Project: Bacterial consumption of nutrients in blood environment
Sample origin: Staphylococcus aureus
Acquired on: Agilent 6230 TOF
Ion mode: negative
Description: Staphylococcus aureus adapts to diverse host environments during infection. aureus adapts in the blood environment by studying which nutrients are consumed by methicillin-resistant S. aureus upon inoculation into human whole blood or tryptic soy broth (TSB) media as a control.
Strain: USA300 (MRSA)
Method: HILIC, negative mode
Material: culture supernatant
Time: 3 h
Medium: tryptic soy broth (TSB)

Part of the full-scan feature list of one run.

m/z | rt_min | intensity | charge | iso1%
290.943 | 1.22 | 2.3e4 | - | -
547.173 | 1.22 | 1.4e4 | - | -
57.035 | 1.22 | 1.2e4 | - | -
630.141 | 1.23 | 4.8e4 | - | -
130.997 | 1.23 | 1.7e4 | - | -
833.270 | 1.25 | 5.5e4 | 1 | 46
855.256 | 1.25 | 2.4e4 | 1 | 40
624.145 | 1.25 | 1.4e4 | - | -
732.262 | 1.25 | 8.9e3 | - | -
672.236 | 1.27 | 3.8e4 | - | -
350.093 | 1.27 | 3.1e4 | - | -
1010.025 | 1.27 | 2.7e4 | 1 | 27
246.062 | 1.27 | 2.5e4 | - | -
152.988 | 1.27 | 1.7e4 | - | -
142.050 | 1.27 | 1.7e4 | - | -
173.091 | 1.27 | 1.4e4 | - | -
153.029 | 1.27 | 1.2e4 | - | -
769.337 | 1.27 | 8.8e3 | - | -
533.196 | 1.27 | 8.4e3 | - | -
661.253 | 1.27 | 7.8e3 | - | -
604.207 | 1.27 | 6.5e3 | - | -
185.042 | 1.28 | 5.2e4 | - | -
197.806 | 1.28 | 5.0e4 | - | -
169.021 | 1.28 | 4.4e4 | - | -
257.033 | 1.28 | 4.0e4 | - | -
375.140 | 1.28 | 3.6e4 | - | -
195.809 | 1.28 | 3.5e4 | - | -
434.141 | 1.28 | 3.1e4 | - | -
118.997 | 1.28 | 2.9e4 | - | -
1107.047 | 1.28 | 2.8e4 | - | -
197.019 | 1.28 | 2.7e4 | - | -
331.146 | 1.28 | 2.7e4 | - | -
215.013 | 1.28 | 2.2e4 | - | -
138.860 | 1.28 | 2.1e4 | - | -
195.049 | 1.28 | 1.9e4 | - | -
222.018 | 1.28 | 1.9e4 | - | -
243.017 | 1.28 | 1.7e4 | - | -
369.047 | 1.28 | 1.7e4 | - | -
149.996 | 1.28 | 1.5e4 | - | -
1053.872 | 1.28 | 1.5e4 | - | -
